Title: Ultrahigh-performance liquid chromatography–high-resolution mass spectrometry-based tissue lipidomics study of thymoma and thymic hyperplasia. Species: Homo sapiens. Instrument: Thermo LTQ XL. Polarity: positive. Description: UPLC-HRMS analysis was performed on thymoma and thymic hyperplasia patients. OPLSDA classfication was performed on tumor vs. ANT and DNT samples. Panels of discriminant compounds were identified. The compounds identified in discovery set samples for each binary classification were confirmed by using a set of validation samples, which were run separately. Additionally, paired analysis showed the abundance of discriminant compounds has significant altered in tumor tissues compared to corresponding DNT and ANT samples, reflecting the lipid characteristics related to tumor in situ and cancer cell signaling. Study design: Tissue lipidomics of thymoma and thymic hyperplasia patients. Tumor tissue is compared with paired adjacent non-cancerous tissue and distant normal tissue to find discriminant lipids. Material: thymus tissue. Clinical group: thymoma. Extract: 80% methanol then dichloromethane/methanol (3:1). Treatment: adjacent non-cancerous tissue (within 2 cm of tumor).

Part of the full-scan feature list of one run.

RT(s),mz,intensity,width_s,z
48,392.314,1.4e4,5,-
48,400.668,1.4e4,3,-
48,298.180,1.3e4,4,-
48,516.386,1.2e4,4,-
48,592.370,1.1e4,4,-
48,434.167,1.1e4,4,-
48,528.407,1.0e4,4,-
48,636.395,9.0e3,4,-
48,465.259,9.0e3,6,-
48,506.251,8.3e3,4,-
48,572.433,8.1e3,4,-
48,465.343,7.4e3,6,-
48,493.310,7.1e3,6,-
48,390.335,6.9e3,4,-
48,548.343,6.9e3,6,-
48,674.500,5.7e3,4,-
48,120.101,3.3e3,10,-
49,472.361,4.4e4,5,1
49,799.325,3.0e4,6,1
49,678.476,1.7e4,5,1
49,396.330,1.3e4,7,-
49,354.336,1.2e4,6,-
49,484.381,1.2e4,6,-
49,440.356,1.1e4,7,-
49,766.527,8.3e3,6,-
49,421.233,7.9e3,4,-
49,630.475,7.8e3,4,-
49,334.213,7.7e3,6,-
49,568.336,7.5e3,5,-
49,340.283,5.8e3,10,-
49,297.082,4.6e3,4,-
49,359.369,3.3e3,8,-
50,284.294,2.3e4,5,-
50,322.273,2.1e4,6,-
50,308.294,2.0e4,7,-
50,405.259,1.8e4,5,-
50,468.307,1.7e4,6,-
50,407.136,1.4e4,5,-
50,408.133,1.2e4,5,-
50,449.285,1.0e4,7,-
50,276.232,1.0e4,6,-
50,722.500,9.6e3,6,-
50,387.357,7.6e3,4,-
50,172.115,7.3e3,11,-
50,214.180,3.3e3,8,-
51,524.272,3.8e4,5,1
51,308.279,3.4e4,6,-
51,371.362,2.9e4,6,-
51,418.387,2.7e4,6,-
51,634.449,2.2e4,7,-
51,352.305,2.0e4,6,-
51,1027.574,1.4e4,4,-
51,418.351,1.4e4,6,-
51,369.346,1.1e4,11,-
51,588.474,7.9e3,6,-
51,542.424,7.0e3,7,-
51,498.398,5.7e3,5,-
51,223.063,5.1e3,8,-
51,342.372,4.5e4,5,1
51,546.397,3.3e4,5,1
51,590.423,2.7e4,6,1
51,287.221,2.5e4,5,-
51,570.352,2.2e4,7,1
51,572.254,2.1e4,7,1
51,530.285,2.0e4,5,-
51,1021.620,1.9e4,6,1
51,390.320,1.5e4,5,-
51,198.685,1.4e4,7,-
51,444.402,1.1e4,7,-
51,503.308,1.1e4,8,-
51,125.574,1.1e4,6,-
51,542.319,8.8e3,4,-
51,479.307,8.8e3,6,-
51,332.278,8.5e3,5,-
51,1045.621,7.8e3,5,-
51,398.325,6.0e3,7,-
51,291.252,5.1e3,5,-
52,1029.589,1.9e4,6,1
52,264.253,1.8e4,4,-
52,458.345,1.6e4,5,-
52,997.622,1.4e4,6,1
52,418.308,1.4e4,6,-
52,429.290,9.1e3,7,-
52,445.688,9.0e3,5,2
52,454.372,7.9e3,5,-
52,247.226,6.2e3,4,-
52,618.176,6.2e3,7,-
52,965.899,6.2e3,8,-
52,820.595,6.0e3,4,-
52,484.278,5.5e3,7,-
52,196.884,4.9e3,6,-
52,196.723,4.1e3,6,-
52,190.797,3.9e3,7,-
53,242.266,5.1e4,7,2
53,548.253,2.1e4,6,-
53,550.444,1.9e4,6,-
53,688.517,1.6e4,5,-
53,548.298,1.4e4,5,-
53,198.688,1.3e4,8,-
53,304.248,1.3e4,6,-
53,482.321,1.2e4,6,-
53,732.543,1.1e4,5,-
53,597.514,1.0e4,7,-
53,506.285,9.9e3,6,-
53,119.574,8.9e3,6,-
53,794.749,8.9e3,12,-
53,414.320,8.1e3,7,-
53,776.571,7.8e3,6,-
53,337.272,6.8e3,4,-
53,219.174,5.8e3,6,-
53,410.346,4.8e3,5,-
53,846.547,4.4e3,6,-
53,315.398,3.9e3,7,-
54,530.344,5.5e4,5,-
54,600.465,2.8e4,6,1
54,644.491,1.8e4,6,1
54,370.294,1.1e4,7,-
54,483.523,1.1e4,7,-
54,375.320,1.0e4,6,-
54,392.257,9.5e3,6,-
54,461.360,6.1e3,5,-
54,341.352,5.9e3,4,-
54,156.076,5.0e3,13,-
54,581.396,4.9e3,18,-
54,151.061,3.8e3,24,-
55,320.258,5.8e4,5,-
55,348.289,2.8e4,8,1
55,610.368,2.8e4,6,1
55,400.341,2.7e4,5,-
55,666.394,9.0e3,5,-
55,576.328,8.5e3,7,-
55,532.350,6.9e3,4,-
55,692.410,6.8e3,7,-
55,738.452,5.5e3,5,-
55,682.426,3.2e3,8,-
56,512.413,5.1e4,5,1
56,556.439,3.7e4,5,1
56,384.346,3.2e4,23,-
56,399.393,3.2e4,5,1
56,429.403,2.5e4,11,1
56,242.284,1.9e4,6,-
56,303.231,1.9e4,6,-
56,674.460,1.6e4,4,1
56,312.325,1.6e4,8,-
56,336.325,1.6e4,6,-
56,426.356,1.3e4,6,-
56,654.328,9.1e3,4,-
56,636.385,8.4e3,8,-
56,228.232,7.7e3,5,-
56,449.361,7.6e3,5,-
56,682.359,7.5e3,5,-
56,999.635,6.6e3,7,-
56,708.441,6.5e3,8,-
56,720.441,6.4e3,5,-
56,444.297,6.4e3,5,-
56,702.533,5.0e3,6,-
56,648.385,3.3e3,7,-
57,278.247,5.9e4,6,1
57,468.388,5.4e4,5,1
57,352.320,3.1e4,8,1
57,572.368,2.3e4,5,1
57,397.377,1.6e4,6,-
57,614.480,1.5e4,7,-
57,295.274,1.1e4,5,-
57,518.319,1.0e4,6,-
57,658.507,9.9e3,6,-
57,1007.610,7.5e3,6,-
57,353.351,7.1e3,7,-
57,488.323,5.4e3,4,-
57,706.461,4.1e3,6,-
58,594.374,3.1e4,7,1
58,450.299,1.9e4,5,1
58,311.305,1.5e4,6,-
58,570.454,1.5e4,7,-
58,722.456,1.5e4,6,1
58,652.415,1.4e4,7,1
58,344.315,1.3e4,6,-
58,339.336,1.2e4,5,-
58,1025.652,9.8e3,4,-
58,317.246,7.9e3,4,-
58,983.608,7.9e3,5,1
58,124.086,6.7e3,5,-
58,399.357,6.5e3,5,-
58,650.398,6.5e3,9,-
58,339.288,5.8e3,5,-
58,958.593,5.5e3,6,-
58,600.284,4.8e3,4,-
58,356.315,4.5e3,7,-
58,198.696,3.4e3,5,-
59,666.431,5.7e4,5,1
59,424.362,4.2e4,5,-
59,975.637,2.6e4,5,1
59,480.284,2.2e4,6,-
59,620.389,1.5e4,7,1
59,314.268,1.2e4,7,-
59,646.404,8.5e3,6,-
59,638.399,8.4e3,9,-
59,495.357,6.9e3,5,-
59,385.349,6.6e3,24,-
59,452.393,6.0e3,4,-
59,910.523,5.3e3,6,-
59,808.550,5.3e3,4,-
59,580.358,4.3e3,10,-
59,1051.667,4.1e3,4,-
60,380.336,4.6e4,5,1
60,548.368,2.4e4,7,1
60,526.429,2.2e4,6,-
60,622.404,2.0e4,6,-
60,1009.621,1.8e4,6,1
60,933.589,1.5e4,5,1
60,1001.653,1.3e4,6,1
60,297.082,8.9e3,4,-
60,692.446,8.8e3,6,-
60,896.545,8.8e3,7,-
60,408.366,6.3e3,6,-
60,111.055,3.5e3,13,-
60,583.413,3.2e3,6,-
61,305.247,6.0e4,5,1
61,350.304,5.6e4,5,-
61,485.358,4.8e4,5,1
61,254.247,2.3e4,6,-
61,482.403,2.3e4,7,-
61,550.269,1.8e4,7,1
61,660.420,1.7e4,5,1
61,533.501,1.7e4,5,1
61,636.420,1.4e4,7,1
61,481.322,1.3e4,5,-
61,501.331,1.1e4,5,-
61,446.418,9.4e3,6,-
61,462.292,7.9e3,9,-
61,306.300,7.9e3,5,-
61,120.078,7.7e3,7,-
61,464.388,7.2e3,6,-
61,488.392,7.1e3,33,-
61,564.258,6.2e3,6,-
61,704.445,5.2e3,8,-
61,983.564,5.0e3,4,-
61,880.552,4.3e3,25,-
61,396.309,4.1e3,5,-
61,556.336,3.3e3,7,-
61,552.329,3.3e3,15,-
62,312.362,6.5e4,6,1
62,336.310,3.1e4,5,1
62,328.320,1.4e4,6,-
62,337.273,1.4e4,5,-
62,284.294,1.2e4,6,-
62,256.281,1.0e4,11,-
62,364.341,6.8e3,10,-
62,492.402,4.0e3,7,-
62,362.325,3.3e3,19,-
63,438.377,2.3e4,6,1
63,292.284,2.2e4,5,-
63,860.524,1.0e4,12,-
63,275.258,8.4e3,5,-
63,437.192,5.7e3,6,-
63,447.345,5.2e3,6,-
63,894.530,4.9e3,12,-
63,425.245,4.4e3,5,-
63,228.149,4.1e3,18,-
63,618.193,3.9e3,15,-
64,302.245,2.3e4,5,-
64,394.351,2.0e4,5,1
64,196.807,1.1e4,6,-
64,716.548,7.8e3,6,-
64,442.345,7.1e3,7,1
64,274.281,6.5e3,22,-
64,777.540,5.2e3,6,-
64,314.304,4.8e3,5,-
64,218.138,4.4e3,11,-
64,720.441,4.0e3,7,-
65,325.321,6.3e4,6,1
65,650.437,5.9e4,8,1
65,364.214,1.2e4,7,-
65,537.147,9.0e3,4,-
65,263.236,7.8e3,7,-
65,530.210,7.1e3,6,-
65,470.340,5.3e3,8,-
65,760.575,4.6e3,6,-
65,511.357,3.3e3,7,-
65,758.219,3.2e3,10,-
66,582.205,3.9e4,6,1
66,482.358,3.2e4,5,1
66,824.561,1.7e4,7,1
66,350.325,1.7e4,6,1
66,518.366,1.6e4,4,-
66,456.288,1.6e4,8,-
66,676.452,1.4e4,9,1
66,840.555,8.6e3,5,-
66,755.528,7.3e3,5,2
66,618.359,7.1e3,6,-
66,369.382,6.7e3,5,-
66,733.516,6.5e3,6,-
66,601.332,6.0e3,5,-
66,122.125,5.7e3,22,-
66,371.099,4.7e3,4,-
66,232.173,3.9e3,4,-
66,688.451,3.7e3,5,-
66,396.231,3.6e3,6,-
67,526.311,4.1e4,7,1
67,172.115,2.2e4,4,-
67,508.374,1.9e4,7,1
67,438.296,1.7e4,6,-
67,377.210,1.4e4,6,-
67,672.522,9.0e3,7,-
67,694.425,6.4e3,8,1
67,678.431,5.6e3,13,-
67,134.986,5.3e3,14,-
67,388.392,5.0e3,15,-
67,298.346,4.1e3,4,-
67,866.574,3.7e3,11,-
68,878.536,3.1e4,13,1
68,354.335,2.6e4,6,1
68,808.567,2.2e4,7,1
68,532.337,1.2e4,6,-
68,628.497,1.1e4,6,-
68,292.263,1.1e4,7,-
68,711.502,1.1e4,6,2
68,689.489,8.8e3,5,2
68,904.550,8.6e3,10,1
68,546.397,5.9e3,6,-
68,834.582,5.7e3,11,1
68,234.221,5.5e3,4,-
68,668.410,3.2e3,6,-
69,806.551,2.0e4,6,1
69,116.143,2.0e4,11,-
69,584.470,1.7e4,5,1
69,399.393,1.6e4,5,-
69,667.476,1.4e4,6,2
69,139.122,1.1e4,8,-
69,862.541,1.1e4,11,1
69,864.556,9.9e3,8,1
69,284.330,8.0e3,6,-
69,652.379,7.9e3,5,1
69,850.577,7.7e3,14,1
69,428.372,6.9e3,6,-
69,920.610,6.3e3,6,1
69,838.541,6.2e3,8,1
69,876.585,5.7e3,7,2
69,313.284,5.7e3,5,-
69,143.154,5.2e3,19,-
69,898.597,4.8e3,6,2
69,464.312,4.2e3,4,-
69,886.541,4.0e3,8,-
69,760.473,4.0e3,7,-
69,736.473,3.8e3,7,-
69,829.539,3.5e3,5,-
69,319.303,3.3e3,12,-
70,311.013,5.6e4,10,-
70,822.546,5.1e4,6,1
70,113.107,4.9e4,21,-
70,270.315,4.7e4,6,1
70,638.400,4.5e4,5,1
70,167.012,4.3e4,15,-
70,436.340,3.7e4,7,1
70,115.122,3.7e4,10,-
70,102.091,3.1e4,26,-
70,623.450,1.9e4,5,2
70,645.463,1.8e4,4,2
70,125.107,1.4e4,13,-
70,848.562,1.4e4,21,1
70,496.418,1.1e4,8,1
70,103.122,9.8e3,6,-
70,558.353,9.7e3,8,1
70,750.488,8.8e3,6,1
70,141.113,7.6e3,9,-
70,324.216,7.2e3,6,-
70,223.148,5.9e3,19,-
70,566.379,4.7e3,5,-
70,861.528,4.1e3,12,-
70,221.060,3.7e3,7,-
70,862.505,3.6e3,9,-
70,682.426,3.5e3,5,-
70,240.180,3.5e3,7,-
70,440.311,3.5e3,4,-
70,384.934,3.4e3,5,-
70,666.395,3.2e3,10,-
70,836.488,3.2e3,9,-
70,416.213,3.1e3,11,-
71,145.169,4.4e4,11,-
71,250.956,2.3e4,13,-
71,540.444,1.7e4,8,-
71,354.310,1.6e4,8,-
71,601.437,1.4e4,5,2
71,535.517,1.2e4,4,-
71,854.571,7.5e3,5,2
71,820.530,4.7e3,28,-
71,194.060,4.2e3,13,-
71,844.531,3.9e3,26,-
71,205.074,3.2e3,20,-
71,375.365,3.2e3,6,-
71,157.133,3.1e3,9,-
72,622.405,2.5e4,14,1
72,452.393,1.3e4,10,-
72,579.423,1.1e4,5,2
72,422.346,1.1e4,8,-
72,833.062,6.1e3,7,-
73,431.383,6.1e4,4,1
73,511.518,3.8e4,4,1
73,596.353,1.7e4,7,1
73,432.288,8.2e3,5,-
